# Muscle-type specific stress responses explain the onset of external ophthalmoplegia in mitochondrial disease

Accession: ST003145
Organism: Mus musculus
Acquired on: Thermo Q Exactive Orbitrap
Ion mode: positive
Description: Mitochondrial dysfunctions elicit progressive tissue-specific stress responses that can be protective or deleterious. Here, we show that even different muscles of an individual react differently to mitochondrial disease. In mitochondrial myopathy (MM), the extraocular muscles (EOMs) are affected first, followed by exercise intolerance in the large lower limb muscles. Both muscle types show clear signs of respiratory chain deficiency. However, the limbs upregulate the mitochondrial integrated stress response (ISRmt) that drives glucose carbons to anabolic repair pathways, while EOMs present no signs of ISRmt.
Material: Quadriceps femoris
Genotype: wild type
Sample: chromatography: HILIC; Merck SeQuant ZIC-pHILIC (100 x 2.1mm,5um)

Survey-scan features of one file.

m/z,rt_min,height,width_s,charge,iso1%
276.181,2.86,1.8e5,13,-,-
104.008,2.88,4.4e5,67,-,-
113.107,2.88,4.3e5,37,-,-
86.060,2.88,3.6e5,33,-,-
189.073,2.88,1.7e5,12,-,-
184.181,2.90,1.5e5,23,-,-
340.882,2.92,2.1e6,69,-,-
212.936,2.92,1.7e6,82,-,-
252.928,2.92,1.6e6,71,-,-
129.957,2.92,7.1e5,71,-,-
380.874,2.92,6.8e5,69,-,-
213.098,2.92,6.7e5,34,-,-
208.939,2.92,5.9e5,49,-,-
139.123,2.92,4.5e5,62,-,-
210.196,2.92,2.1e5,8,-,-
329.005,2.92,2.0e5,28,-,-
188.027,2.92,1.6e5,25,-,-
215.077,2.92,1.5e5,32,-,-
212.033,2.92,1.5e5,69,-,-
209.154,2.92,1.4e5,27,-,-
195.088,2.92,1.3e5,29,-,-
209.973,2.92,1.3e5,33,-,-
75.100,2.94,2.2e5,36,-,-
632.846,2.94,1.6e5,69,-,-
128.960,2.97,3.0e5,12,-,-
123.051,2.99,7.2e5,12,-,-
146.081,3.01,1.1e6,23,-,-
358.893,3.01,2.8e5,68,-,-
251.160,3.01,1.8e5,28,-,-
123.051,3.03,1.1e6,7,-,-
123.048,3.03,3.2e5,8,-,-
182.165,3.03,2.0e5,30,-,-
359.103,3.05,1.5e5,14,-,-
106.972,3.09,1.9e6,9,-,-
242.113,3.11,2.6e5,23,-,-
113.107,3.15,2.0e5,19,-,-
446.846,3.17,2.4e5,63,-,-
78.034,3.17,1.4e5,21,-,-
123.092,3.19,3.2e5,6,-,-
200.201,3.19,1.7e5,42,-,-
123.051,3.25,1.1e6,16,-,-
123.064,3.25,2.3e5,8,-,-
128.958,3.33,3.4e5,27,-,-
218.222,3.33,1.5e5,6,-,-
196.170,3.35,1.8e6,35,1,15
303.074,3.35,6.6e5,38,-,-
123.020,3.35,3.2e5,23,-,-
570.847,3.35,1.5e5,38,-,-
82.053,3.37,2.3e6,7,-,-
104.107,3.37,2.4e5,6,-,-
123.052,3.39,1.3e6,8,-,-
124.052,3.39,1.1e6,32,-,-
123.092,3.39,3.8e5,5,-,-
128.950,3.39,3.2e5,18,-,-
123.050,3.42,1.2e6,29,-,-
123.062,3.52,3.8e5,11,-,-
273.167,3.58,5.1e5,36,1,12
123.020,3.58,3.1e5,8,-,-
241.155,3.58,2.8e5,30,-,-
83.056,3.58,1.4e5,8,-,-
95.060,3.62,2.1e5,73,-,-
56.013,3.62,1.5e5,36,-,-
82.053,3.64,2.7e6,41,-,-
131.118,3.64,1.6e5,5,-,-
90.091,3.64,1.4e5,8,-,-
176.074,3.66,6.1e5,9,-,-
244.263,3.66,5.1e5,14,-,-
248.222,3.66,3.7e5,16,-,-
331.209,3.66,2.6e5,49,-,-
210.170,3.66,2.2e5,5,-,-
384.295,3.66,2.1e5,33,-,-
283.103,3.66,1.9e5,6,-,-
204.196,3.66,1.8e5,8,-,-
246.206,3.68,1.9e6,12,-,-
227.175,3.68,1.2e6,7,-,-
216.232,3.68,1.0e6,7,-,-
251.185,3.68,8.1e5,26,-,-
62.060,3.68,6.1e5,5,-,-
193.144,3.68,5.8e5,30,-,-
309.227,3.68,4.8e5,27,-,-
201.110,3.68,3.8e5,8,-,-
146.081,3.70,2.2e6,25,-,-
182.154,3.70,2.0e6,6,-,-
96.044,3.70,1.4e6,12,-,-
239.139,3.70,1.3e6,11,-,-
239.106,3.70,1.0e6,5,-,-
263.139,3.70,8.4e5,5,-,-
190.180,3.70,7.6e5,6,-,-
57.070,3.70,6.9e5,6,-,-
288.217,3.70,6.8e5,6,-,-
146.118,3.70,5.6e5,9,-,-
446.260,3.70,5.3e5,5,-,-
128.071,3.70,5.0e5,12,-,-
201.874,3.70,4.3e5,6,-,-
184.133,3.70,3.1e5,8,-,-
211.144,3.70,2.9e5,7,-,-
70.065,3.70,2.7e5,18,-,-
169.086,3.70,2.0e5,5,-,-
136.076,3.70,2.0e5,13,-,-
102.091,3.72,2.7e6,5,-,-
358.207,3.72,2.4e6,5,-,-
286.176,3.72,2.4e6,5,-,-
215.139,3.72,2.3e6,6,-,-
275.110,3.72,2.3e6,5,-,-
286.111,3.72,2.0e6,5,-,-
80.049,3.72,1.9e6,6,-,-
203.139,3.72,1.9e6,5,-,-
402.233,3.72,1.6e6,6,-,-
219.134,3.72,1.5e6,6,-,-
85.065,3.72,1.4e6,6,-,-
157.097,3.72,1.4e6,5,-,-
251.137,3.72,1.4e6,5,-,-
175.048,3.72,1.3e6,6,-,-
316.187,3.72,1.3e6,5,-,-
119.061,3.72,1.3e6,5,-,-
233.150,3.72,1.3e6,5,-,-
330.202,3.72,1.2e6,5,-,-
319.136,3.72,1.1e6,5,-,-
184.170,3.72,1.1e6,5,-,-
62.060,3.72,1.1e6,3,-,-
332.243,3.72,1.1e6,5,-,-
170.118,3.72,1.0e6,5,-,-
261.121,3.72,1.0e6,6,-,-
192.069,3.72,1.0e6,5,-,-
188.128,3.72,9.8e5,6,-,-
124.087,3.72,9.8e5,6,-,-
136.039,3.72,9.3e5,5,-,-
269.147,3.72,9.2e5,5,-,-
402.212,3.72,9.1e5,5,-,-
253.118,3.72,9.0e5,5,-,-
128.107,3.72,8.8e5,5,-,-
304.212,3.72,8.7e5,6,-,-
164.082,3.72,8.5e5,7,-,-
190.107,3.72,8.3e5,5,-,-
245.100,3.72,8.2e5,5,-,-
308.158,3.72,8.1e5,5,-,-
204.123,3.72,7.8e5,6,-,-
138.091,3.72,7.8e5,5,-,-
132.102,3.72,7.7e5,6,-,-
236.033,3.72,7.7e5,5,-,-
210.110,3.72,7.6e5,5,-,-
297.154,3.72,7.5e5,5,-,-
203.174,3.72,7.3e5,5,-,-
180.102,3.72,6.9e5,5,-,-
182.081,3.72,6.6e5,7,-,-
178.159,3.72,6.5e5,6,-,-
193.108,3.72,6.2e5,7,-,-
125.071,3.72,6.0e5,12,-,-
113.071,3.72,5.9e5,6,-,-
79.042,3.72,5.9e5,8,-,-
140.071,3.72,5.9e5,7,-,-
168.138,3.72,5.9e5,3,-,-
58.065,3.72,5.9e5,7,-,-
220.001,3.72,5.7e5,5,-,-
154.050,3.72,5.7e5,7,-,-
154.123,3.72,5.5e5,7,-,-
316.212,3.72,5.4e5,8,-,-
176.038,3.72,5.4e5,3,-,-
194.118,3.72,5.2e5,39,-,-
326.378,3.72,5.2e5,5,-,-
129.052,3.72,5.1e5,6,-,-
238.144,3.72,5.1e5,5,-,-
140.107,3.72,5.0e5,7,-,-
202.486,3.72,5.0e5,6,-,-
161.092,3.72,5.0e5,6,-,-
302.171,3.72,5.0e5,3,-,-
303.145,3.72,4.7e5,6,-,-
273.118,3.72,4.7e5,5,-,-
196.097,3.72,4.1e5,14,-,-
206.175,3.72,4.1e5,3,-,-
136.062,3.72,4.1e5,19,-,-
201.124,3.72,4.0e5,5,-,-
187.097,3.72,4.0e5,9,-,-
188.164,3.72,3.9e5,6,-,-
144.066,3.72,3.9e5,21,-,-
258.170,3.72,3.8e5,8,-,-
106.029,3.72,3.7e5,7,-,-
167.093,3.72,3.4e5,6,-,-
57.069,3.72,3.2e5,9,-,-
156.138,3.72,3.1e5,8,-,-
241.116,3.72,3.0e5,7,-,-
200.164,3.72,2.9e5,9,-,-
58.065,3.72,2.6e5,8,-,-
172.133,3.72,2.5e5,9,-,-
59.049,3.72,2.4e5,8,-,-
152.107,3.72,2.4e5,6,-,-
154.086,3.72,2.4e5,5,-,-
95.024,3.72,1.5e5,25,-,-
127.087,3.74,1.4e6,5,-,-
116.107,3.74,1.1e6,6,-,-
287.061,3.74,9.4e5,6,-,-
124.076,3.74,8.9e5,9,-,-
171.063,3.74,7.4e5,9,-,-
135.092,3.74,6.9e5,5,-,-
198.112,3.74,5.7e5,6,-,-
149.082,3.74,5.5e5,6,-,-
298.347,3.74,5.4e5,5,-,-
152.071,3.74,5.2e5,7,-,-
97.076,3.74,5.1e5,6,-,-
169.097,3.74,4.9e5,6,-,-
186.112,3.74,4.5e5,8,-,-
101.071,3.74,4.4e5,7,-,-
465.234,3.74,3.5e5,6,-,-
460.239,3.74,3.5e5,6,-,-
233.087,3.74,3.1e5,6,-,-
158.118,3.74,2.9e5,8,-,-
146.060,3.74,2.1e5,9,-,-
117.102,3.74,1.8e5,25,-,-
91.687,3.74,1.5e5,7,-,-
209.102,3.76,2.5e6,7,-,-
158.154,3.76,2.0e6,10,1,14
226.129,3.76,9.9e5,7,-,-
60.045,3.76,8.2e5,8,-,-
229.116,3.76,7.4e5,5,-,-
297.144,3.76,5.5e5,5,-,-
174.149,3.76,4.1e5,12,-,-
188.201,3.76,3.1e5,5,-,-
140.143,3.76,2.9e5,5,-,-
70.042,3.77,2.5e6,6,-,-
166.086,3.77,2.3e6,8,-,-
144.138,3.77,1.1e6,5,-,-
332.331,3.77,3.8e5,18,-,-
139.050,3.79,2.4e6,6,-,-
207.134,3.79,1.7e6,6,-,-
252.928,3.79,1.1e6,76,-,-
121.040,3.79,7.7e5,7,-,-
526.883,3.79,4.6e5,40,-,-
271.074,3.79,3.4e5,5,-,-
146.027,3.79,3.0e5,6,-,-
363.239,3.79,2.7e5,10,-,-
250.093,3.81,2.7e6,8,1,16
106.972,3.81,2.3e6,19,-,-
296.918,3.81,2.0e6,78,-,-
269.161,3.81,1.0e6,14,-,-
114.091,3.81,1.0e6,12,-,-
142.072,3.81,7.5e5,6,-,-
140.082,3.81,6.5e5,6,-,-
159.014,3.81,4.5e5,7,-,-
247.111,3.81,2.8e5,6,-,-
90.091,3.81,2.1e5,18,-,-
235.921,3.81,1.9e5,23,-,-
150.055,3.81,1.5e5,9,-,-
104.071,3.83,1.4e6,7,1,8
126.055,3.83,1.3e6,7,1,8
149.071,3.83,6.3e5,7,-,-
124.039,3.83,5.2e5,7,-,-
208.133,3.83,4.3e5,14,-,-
86.060,3.83,3.0e5,26,-,-
176.092,3.83,2.4e5,8,-,-
158.081,3.83,2.3e5,22,-,-
358.893,3.83,1.8e5,16,-,-
95.060,3.83,1.6e5,22,-,-
340.882,3.85,1.6e6,36,-,-
231.080,3.85,6.7e5,9,1,15
402.882,3.85,5.6e5,37,-,-
168.066,3.85,5.0e5,9,-,-
464.883,3.85,4.3e5,39,-,-
359.103,3.85,2.8e5,41,-,-
151.087,3.85,1.5e5,7,-,-
290.196,3.85,1.4e5,7,-,-
156.063,3.87,2.3e6,8,1,6
128.948,3.87,3.5e5,18,-,-
424.864,3.87,2.3e5,23,-,-
228.232,3.87,1.7e5,76,-,-
157.086,3.87,1.6e5,9,-,-
106.086,3.89,2.1e6,8,-,-
104.071,3.89,1.7e6,16,1,6
116.071,3.89,1.6e6,9,1,6
88.076,3.89,5.5e5,16,-,-
156.102,3.89,3.6e5,11,-,-
247.129,3.89,3.2e5,11,-,-
178.045,3.89,2.8e5,7,-,-
139.073,3.89,2.4e5,9,-,-
151.062,3.89,1.8e5,9,-,-
160.097,3.91,6.1e5,12,1,9
266.139,3.91,5.9e5,12,1,18
72.081,3.91,5.0e5,57,-,-
174.113,3.91,4.3e5,13,-,-
187.108,3.91,3.7e5,9,-,-
112.087,3.91,2.6e5,19,-,-
109.032,3.91,2.6e5,7,-,-
138.055,3.91,2.5e5,12,-,-
170.081,3.91,2.2e5,26,-,-
208.002,3.91,1.7e5,7,-,-
446.846,3.91,1.5e5,29,-,-
296.169,3.91,1.4e5,12,-,-
169.061,3.93,2.0e6,14,1,10
142.086,3.93,1.1e6,11,1,10
178.107,3.93,6.6e5,8,-,-
128.958,3.93,4.1e5,39,-,-
380.874,3.93,4.0e5,33,-,-
201.011,3.93,3.7e5,11,-,-
252.109,3.93,3.6e5,12,-,-
164.038,3.93,3.2e5,9,-,-
198.185,3.93,2.0e5,16,-,-
58.065,3.93,1.5e5,9,-,-
98.060,3.93,1.3e5,11,-,-
129.078,3.95,5.0e5,11,-,-
121.051,3.95,4.2e5,8,-,-
212.033,3.95,1.7e5,23,-,-
329.005,3.95,1.6e5,76,-,-
349.223,3.97,2.3e5,18,-,-
266.983,3.97,1.9e5,9,-,-
171.074,3.97,1.8e5,7,-,-
162.058,3.99,5.0e5,11,-,-
358.919,3.99,3.2e5,74,-,-
486.865,3.99,3.0e5,25,-,-
203.035,3.99,1.9e5,8,-,-
327.008,3.99,1.5e5,74,-,-
284.331,4.01,2.0e5,26,-,-
137.046,4.01,1.8e5,15,-,-
71.049,4.01,1.7e5,11,-,-
181.053,4.03,5.5e5,9,-,-
203.223,4.03,2.0e5,39,-,-
224.128,4.05,1.4e6,141,-,-
208.939,4.05,3.5e5,51,-,-
85.028,4.05,2.6e5,5,-,-
212.103,4.05,2.5e5,23,-,-
206.081,4.05,2.2e5,9,-,-
246.145,4.05,2.1e5,26,-,-
169.949,4.05,1.7e5,32,-,-
163.112,4.05,1.7e5,34,-,-
268.127,4.05,1.5e5,18,-,-
183.102,4.05,1.4e5,70,-,-
199.181,4.05,1.3e5,34,-,-
129.957,4.07,4.9e5,89,-,-
106.972,4.11,1.8e6,8,-,-
313.038,4.11,3.9e5,11,-,-
113.071,4.11,2.4e5,12,-,-
102.055,4.11,2.1e5,11,-,-
173.081,4.13,3.8e5,9,-,-
240.102,4.15,2.2e6,15,1,17
179.093,4.15,8.2e5,12,-,-
273.046,4.15,6.6e5,12,1,11
305.303,4.15,6.2e5,37,-,-
233.152,4.15,4.4e5,12,-,-
172.097,4.15,3.0e5,19,-,-
217.118,4.15,2.7e5,23,-,-
254.102,4.15,1.7e5,13,-,-
224.092,4.15,1.7e5,7,-,-
58.038,4.15,1.4e5,15,-,-
204.087,4.15,1.3e5,15,-,-
59.073,4.15,1.3e5,14,-,-
170.950,4.15,1.3e5,18,-,-
148.043,4.17,4.0e5,14,-,-
423.096,4.17,3.3e5,16,1,20
254.136,4.17,2.3e5,16,-,-
402.117,4.17,1.6e5,20,-,-
114.066,4.18,1.5e6,37,-,-
97.040,4.18,7.1e5,134,-,-
95.060,4.18,2.0e5,56,-,-
232.059,4.18,1.3e5,16,-,-
110.060,4.20,6.8e5,9,1,7
75.055,4.20,3.0e5,11,-,-
99.055,4.20,1.8e5,11,-,-
232.248,4.20,1.4e5,15,-,-
401.114,4.22,9.0e5,19,-,-
128.950,4.22,4.9e5,16,-,-
122.081,4.24,7.2e5,11,-,-
134.060,4.24,3.6e5,13,-,-
215.125,4.24,2.5e5,78,-,-
311.127,4.24,1.9e5,11,1,33
445.078,4.24,1.4e5,16,-,-
127.087,4.24,1.3e5,22,-,-
202.144,4.24,1.3e5,26,-,-
287.117,4.26,1.9e5,28,-,-
59.061,4.28,7.6e5,33,-,-
132.077,4.28,2.6e5,77,-,-
203.111,4.28,2.3e5,16,-,-
100.039,4.30,4.9e5,12,-,-
117.066,4.30,4.0e5,13,-,-
376.223,4.30,3.3e5,21,1,27
257.981,4.30,2.3e5,12,-,-
221.116,4.30,1.6e5,19,-,-
242.284,4.30,1.4e5,35,-,-
89.071,4.30,1.4e5,32,-,-
235.080,4.30,1.3e5,60,-,-
139.048,4.32,3.7e5,12,-,-
370.046,4.32,3.6e5,18,1,16
246.114,4.32,1.4e5,19,-,-
194.085,4.34,6.6e5,70,-,-
196.064,4.34,3.4e5,16,-,-
380.976,4.34,3.0e5,18,-,-
264.082,4.36,2.1e6,18,1,9
134.027,4.36,2.0e6,16,-,-
304.074,4.36,7.8e5,16,1,10
175.108,4.36,4.7e5,19,-,-
286.064,4.36,2.8e5,16,-,-
169.047,4.36,2.6e5,16,-,-
358.994,4.36,2.4e5,16,-,-
186.113,4.36,2.3e5,13,-,-
133.105,4.36,2.0e5,22,-,-
191.049,4.36,1.5e5,20,-,-
160.133,4.38,2.4e6,15,1,11
202.107,4.38,2.3e6,18,-,-
213.011,4.38,2.1e6,19,-,-
184.097,4.38,1.4e6,18,1,12
230.139,4.38,1.2e6,16,1,10
231.022,4.38,1.1e6,18,1,8
296.993,4.38,8.6e5,18,-,-
